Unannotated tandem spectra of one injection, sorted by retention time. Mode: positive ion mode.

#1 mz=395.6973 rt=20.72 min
strong (>30%): 212.094 227.118 251.118 279.149 281.165 380.173 381.179
medium (5-30%): 123.080 211.086 237.102 307.107 309.122 331.143 382.186

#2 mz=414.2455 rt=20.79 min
strong (>30%): 214.110 255.149 383.196 397.212
medium (5-30%): 98.097 190.087 215.113 269.164 281.164 328.154 341.150 384.199 398.219 414.247

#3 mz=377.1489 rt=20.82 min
strong (>30%): 377.149
medium (5-30%): 347.103 362.126 363.130
weak (<5%): 155.070 163.039 207.065 333.086 345.122 347.140 348.108 349.116 361.117 375.132

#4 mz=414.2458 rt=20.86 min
strong (>30%): 214.110 255.149 383.196 397.211 398.219
medium (5-30%): 98.097 190.086 207.065 215.113 328.156 341.149 369.179 384.199 414.247

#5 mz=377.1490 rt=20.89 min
strong (>30%): 377.149
medium (5-30%): 347.102 362.125 363.131
weak (<5%): 155.070 163.039 207.065 333.086 346.156 347.141 348.107 349.115 361.118 375.132

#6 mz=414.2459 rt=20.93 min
strong (>30%): 214.110 255.149 383.196 397.212
medium (5-30%): 98.097 190.086 207.065 215.113 269.165 281.164 328.154 341.150 384.199 398.219

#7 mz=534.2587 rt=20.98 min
strong (>30%): 534.260
medium (5-30%): 210.091 251.118 364.166 418.212
weak (<5%): 224.107 252.122 253.133 277.132 363.135 365.169 388.163 419.215 421.212

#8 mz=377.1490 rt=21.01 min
strong (>30%): 377.149
medium (5-30%): 347.102 362.125 363.130
weak (<5%): 320.079 333.086 335.102 345.122 346.156 347.141 348.107 349.115 361.118 375.134

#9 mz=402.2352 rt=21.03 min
strong (>30%): 174.091 175.095 400.231
medium (5-30%): 110.096 176.097 201.110 226.144 227.147 238.143 239.147 402.237
weak (<5%): 129.054 160.072 200.107

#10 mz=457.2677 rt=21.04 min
strong (>30%): 163.039 207.065 423.165
medium (5-30%): 111.044 155.070 173.081 200.107 208.069 217.107 269.102 281.102 399.229 425.246 457.268

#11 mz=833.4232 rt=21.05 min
strong (>30%): 399.227
medium (5-30%): 174.091 226.143 238.144 400.231
weak (<5%): 110.096 175.095 200.107 401.234

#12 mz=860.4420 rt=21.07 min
strong (>30%): 399.228
medium (5-30%): 174.091 226.143 238.143 400.231
weak (<5%): 110.097 175.095 200.107 367.201 401.233

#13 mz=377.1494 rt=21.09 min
strong (>30%): 377.149
medium (5-30%): 347.102 362.125 363.130
weak (<5%): 319.144 333.085 335.103 345.123 346.155 347.139 348.107 349.115 361.117 375.133

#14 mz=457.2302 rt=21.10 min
strong (>30%): 163.039 174.091 200.106 207.065 309.159 399.227 457.228
medium (5-30%): 155.070 281.102 379.167 400.231 411.184 423.165 427.225

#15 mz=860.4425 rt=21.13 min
strong (>30%): 399.228
medium (5-30%): 174.091 226.143 238.144 400.231
weak (<5%): 110.096 115.039 175.095 200.106 367.200 397.210 401.232

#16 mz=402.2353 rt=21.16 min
strong (>30%): 400.231
medium (5-30%): 110.096 174.091 175.095 226.144 227.147 238.144 239.147 402.237
weak (<5%): 129.055 160.072 176.097 200.107 201.110

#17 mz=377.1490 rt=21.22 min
strong (>30%): 377.149
medium (5-30%): 347.102 347.139 362.126 363.131
weak (<5%): 319.108 319.144 333.087 345.121 348.107 349.116 361.118 364.141 375.134

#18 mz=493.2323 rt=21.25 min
strong (>30%): 363.133 395.160 493.233
medium (5-30%): 99.081 307.144 335.139 347.102 348.107 361.120 364.137 396.163
weak (<5%): 319.107 320.115 336.142

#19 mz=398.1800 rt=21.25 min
strong (>30%): 174.091 227.118
medium (5-30%): 110.096 129.055 175.095 177.091 200.107 226.143 238.144 281.165 365.150 367.202 381.181 382.187

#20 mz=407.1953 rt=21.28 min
strong (>30%): 407.197
medium (5-30%): 392.172
weak (<5%): 174.091 251.118 303.150 321.123 332.115 335.138 348.194 375.131 375.173 393.176 394.153 405.202

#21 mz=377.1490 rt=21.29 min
strong (>30%): 377.149
medium (5-30%): 347.102 362.125 363.131
weak (<5%): 319.107 319.144 333.087 335.103 345.124 347.139 348.108 349.117 361.117 375.135

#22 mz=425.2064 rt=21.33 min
strong (>30%): 75.044 319.143 425.212
medium (5-30%): 317.128 318.132 320.147 321.122 322.130 349.153 350.158 351.170 352.173 423.190
weak (<5%): 365.185

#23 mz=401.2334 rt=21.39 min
strong (>30%): 174.091 399.227
medium (5-30%): 110.096 129.054 159.068 175.095 200.107 226.143 227.147 238.144 239.147 401.236
weak (<5%): 75.044 115.039

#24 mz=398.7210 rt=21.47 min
strong (>30%): 174.091 397.212
medium (5-30%): 110.096 129.055 159.068 175.094 200.107 226.143 227.118 238.143 281.165 367.201 381.180 398.720

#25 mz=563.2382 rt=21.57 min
strong (>30%): 393.144 563.237
medium (5-30%): 363.098 364.119 377.112 378.120 394.147
weak (<5%): 89.060 317.103 322.106 347.111 365.120 379.122 395.150

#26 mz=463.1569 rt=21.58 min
strong (>30%): 207.065 463.153
medium (5-30%): 163.038 190.086 208.067 219.113 283.116 387.093 461.188
weak (<5%): 162.054 174.090 220.115 401.109 433.191

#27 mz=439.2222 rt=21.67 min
strong (>30%): 297.160 439.224
medium (5-30%): 75.044 111.044 143.070 174.091 267.113 268.115 281.129 298.163 323.175 363.134 407.199 409.138

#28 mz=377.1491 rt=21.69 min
strong (>30%): 377.149
medium (5-30%): 347.102 362.126 363.129
weak (<5%): 319.142 332.078 333.086 345.123 346.155 348.108 349.116 360.106 361.117 375.133

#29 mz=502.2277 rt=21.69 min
strong (>30%): 163.039 207.065
medium (5-30%): 111.044 155.070 173.081 208.068 217.107 269.102 423.165
weak (<5%): 129.055 164.043 261.133 270.105 485.199

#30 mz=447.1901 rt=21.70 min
strong (>30%): 389.149 417.144 447.193
medium (5-30%): 186.091 328.154 331.143 357.121 368.184 409.211 411.228 412.230 432.169
weak (<5%): 174.091 410.215

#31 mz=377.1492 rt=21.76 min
strong (>30%): 377.149
medium (5-30%): 347.102 362.126 363.131
weak (<5%): 333.086 335.103 345.123 346.156 348.108 349.116 360.108 361.117 364.139 375.134

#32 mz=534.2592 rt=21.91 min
strong (>30%): 534.260
medium (5-30%): 364.165 518.228
weak (<5%): 239.117 240.126 265.134 281.163 348.134 349.148 365.167 381.181 395.197 418.213 519.232

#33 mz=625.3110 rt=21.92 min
strong (>30%): 625.312
medium (5-30%): 239.118 349.155 367.166 381.180
weak (<5%): 253.134 331.144 335.137 350.160 365.186 382.186 395.199 409.213 609.282

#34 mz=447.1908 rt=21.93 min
strong (>30%): 447.192
medium (5-30%): 403.127 431.160 432.164
weak (<5%): 185.081 241.134 328.155 329.158 404.134 409.212 410.216 417.145 418.151 433.171

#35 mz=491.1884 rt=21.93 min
strong (>30%): 491.189
medium (5-30%): 149.023 193.050 237.075 385.092 429.117 473.145 474.147
weak (<5%): 155.070 238.079 259.155 281.136 341.064 359.076

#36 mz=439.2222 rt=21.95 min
strong (>30%): 297.159 439.223
medium (5-30%): 75.044 111.044 267.113 268.115 298.163 323.175
weak (<5%): 143.070 174.092 269.129 281.129 282.135 407.198

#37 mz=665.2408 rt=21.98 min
strong (>30%): 665.241
medium (5-30%): 237.076 449.142 455.191
weak (<5%): 111.044 149.023 155.071 173.082 193.050 217.107 238.079 450.145 456.193 475.155

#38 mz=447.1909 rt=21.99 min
strong (>30%): 447.193
medium (5-30%): 431.160 432.165
weak (<5%): 229.097 279.123 381.183 402.118 403.127 404.136 409.215 417.145 418.151 433.173 445.192

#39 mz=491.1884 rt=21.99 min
strong (>30%): 473.144 491.189
medium (5-30%): 149.023 193.050 237.076 341.065 385.091 429.119 474.148
weak (<5%): 175.039 238.079 359.076 386.093 430.122

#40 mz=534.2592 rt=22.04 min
strong (>30%): 534.260
medium (5-30%): 295.145 364.165 518.226
weak (<5%): 186.091 239.118 240.126 281.164 296.147 348.134 365.170 381.180 418.216 519.233

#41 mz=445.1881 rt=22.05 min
strong (>30%): 349.154 365.187 367.164 381.181 445.189
medium (5-30%): 239.118 251.118 331.143 335.138 350.158 368.167 382.183 396.204 409.212

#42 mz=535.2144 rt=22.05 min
strong (>30%): 535.212
weak (<5%): 186.091 226.143 238.144 239.117 281.165 348.133 349.150 364.164 365.165 381.181 449.138 518.224 519.229

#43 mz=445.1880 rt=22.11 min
strong (>30%): 411.227
medium (5-30%): 95.049 98.097 160.075 174.091 186.091 188.107 212.107 241.133 269.164 295.180 328.154 368.185 382.201

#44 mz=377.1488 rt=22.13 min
strong (>30%): 377.149
medium (5-30%): 305.128 347.101 361.118 362.125 363.130
weak (<5%): 290.105 305.092 333.087 333.123 335.103 346.157 348.108 375.136

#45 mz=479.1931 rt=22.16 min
strong (>30%): 229.097 446.197 479.194
medium (5-30%): 224.128 230.100 238.144 249.079 395.196 397.175 397.215 410.219 413.205 447.204 448.194

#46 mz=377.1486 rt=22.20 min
strong (>30%): 377.149
medium (5-30%): 347.102 361.118 362.125 363.131
weak (<5%): 305.128 333.086 333.124 345.123 346.154 348.108 349.118 360.112 375.132

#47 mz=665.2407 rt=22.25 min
strong (>30%): 665.241
medium (5-30%): 155.070 193.049 215.032 237.075 257.100 283.115 405.115 449.143
weak (<5%): 111.044 149.024 173.216 410.867 450.145

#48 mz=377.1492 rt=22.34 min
strong (>30%): 377.149
medium (5-30%): 347.102 361.117 362.125 363.132
weak (<5%): 319.143 333.086 335.100 345.124 346.157 347.139 348.108 349.117 375.134

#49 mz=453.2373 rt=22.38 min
strong (>30%): 453.239
medium (5-30%): 283.144 413.234 451.206
weak (<5%): 193.049 197.107 209.108 284.147 337.191 376.199 377.205 379.201 413.279 414.236

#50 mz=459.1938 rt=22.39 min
strong (>30%): 459.195
medium (5-30%): 283.090 311.121 312.128 395.143 427.169 428.175 429.179
weak (<5%): 279.150 284.092 313.134 337.135 379.111 396.146

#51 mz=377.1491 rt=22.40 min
strong (>30%): 377.149
medium (5-30%): 347.102 362.126 363.130
weak (<5%): 319.144 333.085 334.093 345.124 346.154 348.108 349.118 361.117 362.171 375.133

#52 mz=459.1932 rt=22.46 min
strong (>30%): 459.195
medium (5-30%): 283.090 311.121 312.128 395.143 427.170 428.176 429.181
weak (<5%): 255.113 278.142 284.094 337.137 395.189 396.146

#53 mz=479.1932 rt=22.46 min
strong (>30%): 446.197 448.193 479.193
medium (5-30%): 198.092 238.145 250.143 379.202 381.177 395.196 397.213 411.230 439.223 447.201 462.193

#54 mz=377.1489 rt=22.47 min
strong (>30%): 377.149
medium (5-30%): 347.101 362.125 363.131
weak (<5%): 80.948 320.079 333.084 335.103 345.123 346.155 348.108 349.116 361.116 375.135

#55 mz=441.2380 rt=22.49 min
strong (>30%): 409.212 410.215 441.239
medium (5-30%): 190.085 393.180 394.187
weak (<5%): 162.055 239.118 365.186 379.129 411.154

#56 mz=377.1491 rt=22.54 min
strong (>30%): 377.149
medium (5-30%): 347.102 362.126 363.129
weak (<5%): 332.082 333.089 335.176 345.126 346.156 348.108 349.116 360.112 361.117 375.135

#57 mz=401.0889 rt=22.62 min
strong (>30%): 174.091 399.228 401.089
medium (5-30%): 110.096 129.055 159.068 175.095 200.107 226.143 238.144 239.148 379.165 381.182
weak (<5%): 115.039

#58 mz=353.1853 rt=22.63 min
strong (>30%): 353.185
medium (5-30%): 183.067 197.065 213.078 234.102 279.149 323.139 337.154 351.170
weak (<5%): 220.085 230.140 324.141 325.123 338.160

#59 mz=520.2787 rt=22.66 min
strong (>30%): 520.282
medium (5-30%): 331.143 349.154 365.186 367.164 381.181 382.185 397.212
weak (<5%): 238.111 239.117 335.140 350.158 368.167 395.196

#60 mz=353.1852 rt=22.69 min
strong (>30%): 353.185
medium (5-30%): 183.068 197.065 213.078 234.102 279.149 323.139 337.154 351.170
weak (<5%): 220.086 230.139 280.152 325.124 338.159

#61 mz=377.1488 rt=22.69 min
strong (>30%): 377.149
medium (5-30%): 347.102 362.125
weak (<5%): 319.108 333.085 345.123 346.153 347.139 348.110 360.110 361.117 363.130 364.139 375.134

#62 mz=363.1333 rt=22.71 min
strong (>30%): 363.133
medium (5-30%): 307.144 319.107 335.138 347.102 348.108 361.118
weak (<5%): 291.112 292.120 305.127 308.147 320.114 336.142 346.092

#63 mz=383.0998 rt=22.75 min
strong (>30%): 283.144 383.100
medium (5-30%): 267.113 369.085 381.182
weak (<5%): 174.091 239.117 284.149 323.141 349.154 350.158 367.070 368.075 370.091

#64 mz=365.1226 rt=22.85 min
strong (>30%): 149.023 155.070 193.049 237.075 363.132 365.118
medium (5-30%): 83.049 111.044 127.075 156.074 194.053 238.079 323.137
weak (<5%): 55.055

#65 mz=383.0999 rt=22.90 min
strong (>30%): 193.049 237.076 365.122 383.099
medium (5-30%): 149.023 155.070 194.053 238.079 366.125
weak (<5%): 83.049 127.075 156.073 367.129 368.079

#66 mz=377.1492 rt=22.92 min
strong (>30%): 377.149
medium (5-30%): 347.101 362.125 363.130
weak (<5%): 319.109 333.086 344.138 345.124 346.155 347.137 348.108 361.116 364.142 375.135

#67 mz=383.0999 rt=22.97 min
strong (>30%): 383.100
medium (5-30%): 193.050 237.076 365.120
weak (<5%): 149.023 155.070 174.091 325.156 349.155 350.158 366.126 368.078 381.140 381.181

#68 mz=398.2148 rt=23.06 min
strong (>30%): 357.120
medium (5-30%): 174.091 226.144 238.144 358.124 398.216
weak (<5%): 110.096 175.094 200.107 227.117 281.164 359.128 367.201 381.180

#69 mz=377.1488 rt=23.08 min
strong (>30%): 377.149
medium (5-30%): 335.139 347.102 361.118 362.125 363.130
weak (<5%): 333.086 335.104 345.125 347.139 348.109 349.118 375.092 375.132

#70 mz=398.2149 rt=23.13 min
strong (>30%): 174.091 226.143 357.120 398.216
medium (5-30%): 110.097 129.054 175.095 200.107 227.118 238.143 281.164 358.124 367.202 381.179

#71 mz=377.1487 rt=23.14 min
strong (>30%): 377.149
medium (5-30%): 347.102 361.117 362.125 363.128
weak (<5%): 319.144 333.088 335.100 335.138 345.125 347.140 348.108 349.116 375.135

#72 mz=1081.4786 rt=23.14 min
strong (>30%): 547.244 1081.479
medium (5-30%): 333.122 349.154 365.186 367.165 377.149 381.180 395.196 396.202 397.212 548.247 685.273 686.277

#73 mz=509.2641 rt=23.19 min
strong (>30%): 218.081 297.160 427.151 509.265
medium (5-30%): 93.070 181.086 199.097 200.070 267.113 295.144 298.162 349.156 395.196 493.237

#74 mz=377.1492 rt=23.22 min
strong (>30%): 377.149
medium (5-30%): 347.101 361.118 362.126 363.130
weak (<5%): 111.044 129.054 229.143 319.107 333.088 345.121 348.107 349.118 375.133

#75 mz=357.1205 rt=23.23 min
strong (>30%): 357.120
weak (<5%): 73.029 75.044 89.060 133.086 229.144 266.106 274.119 283.175 301.145 325.127 326.131 329.156 355.156

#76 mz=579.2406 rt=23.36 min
strong (>30%): 579.240
weak (<5%): 149.023 161.083 193.049 325.159 413.126 503.148 504.159 518.163

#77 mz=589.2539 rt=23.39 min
strong (>30%): 589.255
medium (5-30%): 214.110 419.158 473.207
weak (<5%): 123.081 174.091 316.097 317.096 333.125 390.132 403.128 404.134 474.212 501.160

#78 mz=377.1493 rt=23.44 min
strong (>30%): 377.149
medium (5-30%): 347.103 362.125 363.131
weak (<5%): 229.144 250.282 319.144 333.086 344.142 345.123 347.138 348.106 361.117 375.136

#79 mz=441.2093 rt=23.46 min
strong (>30%): 441.209
medium (5-30%): 190.086 255.121 375.133 407.161 408.165
weak (<5%): 111.044 155.070 174.091 183.062 187.096 281.137 360.108 376.134

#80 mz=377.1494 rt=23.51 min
strong (>30%): 377.149
medium (5-30%): 347.103 361.118 362.125
weak (<5%): 84.033 221.228 320.077 334.092 335.100 345.123 346.155 348.106 363.131 364.142

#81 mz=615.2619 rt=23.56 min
strong (>30%): 615.261
medium (5-30%): 155.070 173.081 187.097 257.098 267.113 283.116 355.135 379.165 381.149 429.173 455.189
weak (<5%): 416.674 510.577

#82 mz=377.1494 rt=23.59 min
strong (>30%): 377.149
medium (5-30%): 347.101 362.125 363.129
weak (<5%): 333.088 335.099 348.105 361.118 375.134

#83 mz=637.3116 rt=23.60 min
strong (>30%): 174.091 197.081 399.227 637.311
medium (5-30%): 115.039 175.095 198.084 226.144 238.143 239.091 367.202 368.205 398.217 400.232

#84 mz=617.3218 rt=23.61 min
strong (>30%): 267.113 617.322
medium (5-30%): 268.116 297.160 379.164 393.182
weak (<5%): 174.091 295.142 296.150 342.350 447.226 535.263 540.414 601.294

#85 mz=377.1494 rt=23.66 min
strong (>30%): 377.149
medium (5-30%): 347.102 362.126 363.130
weak (<5%): 80.948 82.053 199.126 303.109 344.142 348.108 357.040 361.117

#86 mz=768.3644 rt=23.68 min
strong (>30%): 155.070 173.081 217.107
medium (5-30%): 83.049 101.060 111.044 129.055 156.074 174.084 345.153 389.180 561.251 733.326 734.318

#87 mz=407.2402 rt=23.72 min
strong (>30%): 407.241
weak (<5%): 75.044 75.096 88.076 110.097 174.091 238.144 269.135 308.167 347.174 348.185 351.171 405.207

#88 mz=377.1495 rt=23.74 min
strong (>30%): 377.149
medium (5-30%): 347.101 361.120 362.125 363.131
weak (<5%): 69.913 80.948 333.086 344.137 345.122 346.154 348.109 364.138 375.133

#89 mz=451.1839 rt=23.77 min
strong (>30%): 451.183
medium (5-30%): 209.078 363.135 394.160 395.163
weak (<5%): 75.044 105.016 231.767 362.137 379.781

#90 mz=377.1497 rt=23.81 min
strong (>30%): 377.149
medium (5-30%): 347.103 362.125 363.131
weak (<5%): 317.129 330.098 333.087 335.103 344.139 345.126 346.153 348.109 361.116 375.132

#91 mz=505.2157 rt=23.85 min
strong (>30%): 505.216
medium (5-30%): 111.044 277.079
weak (<5%): 80.948 107.980 143.070 185.982 345.145 367.212 369.363

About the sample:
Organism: Mitragyna speciosa
MS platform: Q Exactive Plus
Run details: strain: red vein; method: positive mode, Q Exactive Plus; material: leaf
Data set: Mitragyna speciosa alkaloid fraction from MeOH crude extract
